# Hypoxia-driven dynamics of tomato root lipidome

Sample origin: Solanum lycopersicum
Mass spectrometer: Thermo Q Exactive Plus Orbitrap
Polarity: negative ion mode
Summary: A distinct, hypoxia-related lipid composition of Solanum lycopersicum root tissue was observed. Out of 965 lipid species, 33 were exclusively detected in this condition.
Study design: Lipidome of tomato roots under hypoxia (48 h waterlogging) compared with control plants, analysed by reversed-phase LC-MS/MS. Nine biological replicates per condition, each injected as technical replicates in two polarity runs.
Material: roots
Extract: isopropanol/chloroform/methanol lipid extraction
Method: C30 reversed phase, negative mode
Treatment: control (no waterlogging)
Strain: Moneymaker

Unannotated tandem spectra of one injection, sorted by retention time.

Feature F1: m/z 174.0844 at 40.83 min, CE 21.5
99.9243[0.185]
100.9322[0.059]
115.9193[0.187]
116.9272[0.237]
118.9655[0.021]
129.9348[0.033]
146.9600[1.000]
174.0843[0.022]

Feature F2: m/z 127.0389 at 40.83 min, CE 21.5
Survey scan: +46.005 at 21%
83.0486[1.000]
84.8879[0.422]
91.0181[0.408]
127.0384[0.476]

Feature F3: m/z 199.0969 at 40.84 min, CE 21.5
69.0441[0.184]
96.9246[0.604]
97.9297[0.234]
99.9244[0.395]
110.9416[1.000]
152.9147[0.429]
154.8940[0.492]
155.1068[0.816]
155.8920[0.292]
156.8935[0.719]
199.0967[0.912]

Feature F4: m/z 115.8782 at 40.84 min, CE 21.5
71.1576[0.098]
99.9243[1.000]
115.8809[0.055]

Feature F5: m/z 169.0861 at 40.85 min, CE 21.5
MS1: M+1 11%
50.9712[0.037]
71.0486[0.062]
94.1244[0.040]
97.0645[0.047]
125.0593[0.059]
125.0958[1.000]
169.0862[0.369]

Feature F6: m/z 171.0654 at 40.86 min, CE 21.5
67.0962[0.082]
109.0648[0.125]
127.0752[1.000]
171.0653[0.303]

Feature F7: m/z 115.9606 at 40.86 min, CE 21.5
70.8689[0.086]
99.9243[1.000]

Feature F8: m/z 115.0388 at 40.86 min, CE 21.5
68.9941[0.035]
97.9298[0.104]
99.9243[1.000]

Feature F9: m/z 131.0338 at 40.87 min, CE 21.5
70.9646[0.237]
75.0365[0.043]
85.0644[0.104]
87.0438[0.265]
98.9373[0.057]
99.9242[0.269]
113.9248[1.000]
131.0337[0.198]

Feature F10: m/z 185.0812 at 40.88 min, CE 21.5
50.0087[0.086]
99.9242[0.125]
125.0957[0.230]
140.8987[0.690]
141.0910[1.000]
151.8348[0.092]
156.8937[0.919]
185.0815[0.775]

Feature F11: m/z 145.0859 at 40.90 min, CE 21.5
83.0487[0.024]
99.9242[0.094]
100.9322[0.716]
101.0592[0.028]
101.9322[0.080]
115.9193[1.000]
116.9194[0.109]
116.9272[0.035]

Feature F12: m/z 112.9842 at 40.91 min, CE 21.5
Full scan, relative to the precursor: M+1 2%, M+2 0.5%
68.9942[1.000]
69.7333[0.030]
112.9842[0.094]

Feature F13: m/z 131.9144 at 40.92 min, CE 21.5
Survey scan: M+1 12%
71.0658[0.028]
99.9243[0.086]
100.9321[0.067]
115.9194[1.000]

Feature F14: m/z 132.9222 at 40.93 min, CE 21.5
100.9321[0.096]
115.9193[1.000]
116.9197[0.055]
132.9221[0.203]

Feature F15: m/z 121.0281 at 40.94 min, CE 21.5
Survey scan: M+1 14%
53.0023[0.039]
69.9998[0.230]
70.0042[0.185]
94.0282[0.082]
100.9242[0.042]
121.0282[1.000]

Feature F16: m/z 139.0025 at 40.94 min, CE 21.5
52.9928[0.313]
59.9364[0.289]
95.0123[0.297]
111.0075[0.852]
139.0030[1.000]

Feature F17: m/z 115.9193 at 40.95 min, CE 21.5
70.3798[0.024]
99.9243[0.117]
115.9193[1.000]

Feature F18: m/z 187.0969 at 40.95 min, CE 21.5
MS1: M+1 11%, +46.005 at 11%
52.9557[0.014]
53.9330[0.013]
59.0124[0.018]
97.0647[0.018]
113.9247[0.032]
118.1479[0.015]
125.0958[0.479]
126.0992[0.029]
142.8969[0.054]
143.1061[0.017]
143.8977[0.092]
158.8922[0.093]
159.8926[0.129]
187.0968[1.000]

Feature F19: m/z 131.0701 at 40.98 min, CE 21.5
85.0644[0.083]
87.0436[0.321]
98.9375[0.084]
99.9244[0.400]
113.9249[1.000]
131.0700[0.189]

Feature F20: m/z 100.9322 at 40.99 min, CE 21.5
70.8906[0.022]
100.9321[1.000]

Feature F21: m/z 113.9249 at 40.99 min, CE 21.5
53.0149[0.010]
68.9943[0.108]
69.9977[0.098]
97.9299[0.121]
113.9249[1.000]

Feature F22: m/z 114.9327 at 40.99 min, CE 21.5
68.9942[0.063]
97.9300[0.090]
99.9243[0.850]
114.9327[1.000]

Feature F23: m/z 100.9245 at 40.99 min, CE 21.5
83.9292[0.018]
100.9246[1.000]

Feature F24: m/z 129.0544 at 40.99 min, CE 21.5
56.0512[0.172]
70.9085[1.000]
80.8687[0.168]
84.9836[0.493]
85.0279[0.485]
99.9243[0.684]
118.1283[0.165]
129.0542[0.305]

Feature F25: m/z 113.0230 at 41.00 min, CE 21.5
68.9942[1.000]

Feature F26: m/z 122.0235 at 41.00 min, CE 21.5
53.6521[0.064]
70.1509[0.580]
77.5441[0.061]
94.0286[0.324]
105.7226[0.064]
109.7584[0.061]
122.0235[1.000]

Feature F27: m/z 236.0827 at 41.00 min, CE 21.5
70.0454[0.384]
70.0496[1.000]
87.9241[0.179]
91.9298[0.162]
103.9186[0.475]
174.0092[0.241]
176.0240[0.581]
178.0400[0.646]
190.9278[0.162]
226.2229[0.158]
